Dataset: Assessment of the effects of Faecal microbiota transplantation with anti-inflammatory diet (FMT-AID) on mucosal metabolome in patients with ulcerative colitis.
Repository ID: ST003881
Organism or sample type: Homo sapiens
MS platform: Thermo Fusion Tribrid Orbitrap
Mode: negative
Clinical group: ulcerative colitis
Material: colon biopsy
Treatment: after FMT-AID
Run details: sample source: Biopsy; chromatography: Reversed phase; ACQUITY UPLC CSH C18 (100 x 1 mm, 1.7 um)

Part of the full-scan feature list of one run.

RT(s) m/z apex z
8 203.087 6.6e3 -
8 186.888 5.7e3 -
10 90.998 1.0e4 -
10 361.890 6.7e3 -
12 159.887 1.1e4 -
12 108.935 9.4e3 -
12 73.029 7.0e3 -
12 193.932 6.8e3 -
12 283.929 5.9e3 -
12 153.056 5.7e3 -
14 257.857 1.5e4 -
14 459.888 1.1e4 -
14 186.934 9.6e3 -
14 85.946 7.4e3 -
14 266.873 6.7e3 -
14 146.931 5.8e3 -
14 154.895 5.0e3 -
14 236.878 4.6e3 -
16 91.013 3.4e4 -
16 174.926 1.8e4 -
16 390.875 1.3e4 -
16 268.869 1.1e4 -
16 147.947 7.9e3 -
16 324.859 7.8e3 -
16 340.860 7.4e3 -
16 182.900 7.4e3 -
16 112.004 7.1e3 -
16 343.906 6.8e3 -
16 385.874 5.9e3 -
16 195.051 5.7e3 -
17 129.936 9.1e4 -
17 184.916 4.7e4 -
17 90.994 4.3e4 -
17 371.901 3.6e4 -
17 163.897 3.5e4 -
17 291.865 2.3e4 -
17 119.907 2.0e4 -
17 130.936 1.4e4 -
17 218.854 1.3e4 -
17 324.883 1.3e4 -
17 194.906 1.2e4 -
17 330.899 1.2e4 -
17 433.872 1.1e4 -
17 165.894 1.0e4 -
17 150.934 8.9e3 -
17 213.888 8.7e3 -
17 121.904 8.3e3 -
17 306.859 8.1e3 -
17 200.881 8.1e3 -
17 387.834 7.6e3 -
17 267.848 7.5e3 -
17 209.919 7.5e3 -
17 241.900 7.1e3 -
17 439.889 6.7e3 -
17 132.012 5.0e3 -
17 177.903 4.9e3 -
19 114.934 9.2e4 -
19 99.926 5.0e4 -
19 353.896 4.7e4 -
19 309.857 3.5e4 -
19 356.831 2.9e4 -
19 377.844 1.4e4 -
19 116.914 1.3e4 -
19 278.853 9.2e3 -
19 112.988 8.1e3 -
19 416.847 7.9e3 -
19 169.051 7.6e3 -
19 113.061 6.4e3 -
19 168.030 6.4e3 -
19 77.013 6.3e3 -
19 171.947 5.9e3 -
19 358.810 4.6e3 -
21 352.854 5.8e4 -
21 90.993 2.8e4 -
21 420.841 2.3e4 -
21 490.818 2.1e4 -
21 424.818 2.0e4 -
21 443.866 1.1e4 -
21 256.847 9.2e3 -
21 554.833 8.8e3 -
21 385.868 8.7e3 -
21 152.925 8.1e3 -
21 259.856 8.1e3 -
21 117.936 7.7e3 -
21 314.874 7.2e3 -
21 492.806 6.9e3 -
21 75.010 6.8e3 -
21 112.051 6.2e3 -
21 150.916 5.9e3 -
23 241.883 5.4e4 -
23 328.904 2.4e4 -
23 329.839 1.8e4 -
23 311.852 1.5e4 -
23 116.931 1.5e4 -
23 252.916 1.2e4 -
23 403.879 1.1e4 -
23 396.891 1.1e4 -
23 116.942 9.7e3 -
23 287.906 9.2e3 -
23 520.828 8.0e3 -
23 286.912 7.4e3 -
23 357.873 7.2e3 -
23 201.906 6.7e3 -
23 139.004 6.3e3 -
24 160.935 5.7e4 -
24 261.851 5.6e4 1
24 307.891 4.0e4 -
24 163.941 2.7e4 -
24 289.886 2.1e4 -
24 311.834 2.0e4 -
24 536.823 1.9e4 -
24 359.871 1.5e4 -
24 437.849 1.5e4 -
24 159.939 1.4e4 -
24 247.924 1.1e4 -
24 337.889 1.0e4 -
24 297.901 9.3e3 -
24 211.908 6.6e3 -
24 183.913 5.6e3 -
24 379.839 5.1e3 -
26 118.927 5.3e4 -
26 134.895 5.0e4 -
26 101.934 2.6e4 -
26 116.921 2.5e4 -
26 145.923 2.3e4 -
26 130.944 1.8e4 -
26 237.930 1.8e4 -
26 136.892 1.5e4 -
26 240.903 1.5e4 -
26 143.935 1.3e4 -
26 142.929 1.2e4 -
26 161.936 7.3e3 -
28 365.884 4.6e4 -
28 246.887 3.8e4 -
28 229.874 3.5e4 -
28 215.869 2.3e4 -
28 217.866 2.0e4 -
28 113.926 1.3e4 -
28 277.877 1.2e4 -
28 98.939 9.9e3 -
28 91.007 7.9e3 -
30 264.928 5.0e4 -
31 146.961 9.0e4 -
31 341.947 8.4e4 -
31 409.935 4.7e4 -
31 178.949 4.4e4 -
31 91.006 1.8e4 -
33 296.951 1.1e5 -
33 258.918 1.0e5 -
33 173.007 8.6e4 -
35 157.012 5.9e4 -
35 158.970 3.6e4 -
37 112.972 7.9e4 -
39 145.098 5.1e4 -
40 141.015 9.0e4 -
40 283.082 7.4e4 -
42 178.018 1.0e5 -
42 113.024 9.8e4 -
42 258.075 9.4e4 -
42 173.539 8.6e4 -
42 119.035 8.6e4 -
42 143.035 8.1e4 -
42 117.000 7.7e4 -
42 71.014 6.8e4 -
42 203.035 6.7e4 -
42 163.005 6.3e4 -
44 243.026 9.9e4 -
44 123.985 9.5e4 -
44 193.989 9.4e4 -
44 279.039 8.9e4 -
44 261.023 8.9e4 -
44 195.027 8.4e4 -
44 173.538 8.3e4 -
44 161.936 7.7e4 -
44 121.970 7.2e4 -
44 274.058 6.5e4 -
44 187.038 6.1e4 -
44 203.946 4.7e4 -
46 161.026 1.0e5 -
46 96.987 9.9e4 -
46 139.001 9.3e4 -
46 312.026 7.2e4 -
46 247.057 7.2e4 -
46 175.042 7.0e4 -
46 216.020 6.7e4 -
46 96.980 4.6e4 -
47 233.078 1.0e5 -
47 266.088 8.4e4 -
47 326.046 7.4e4 -
47 290.100 6.3e4 -
47 220.083 5.8e4 -
47 364.985 3.5e4 -
47 303.049 2.3e4 -
49 537.063 8.7e4 -
49 253.050 8.1e4 -
49 301.044 8.0e4 -
49 300.909 7.8e4 -
49 209.067 7.7e4 -
49 296.983 7.2e4 -
49 314.993 6.8e4 -
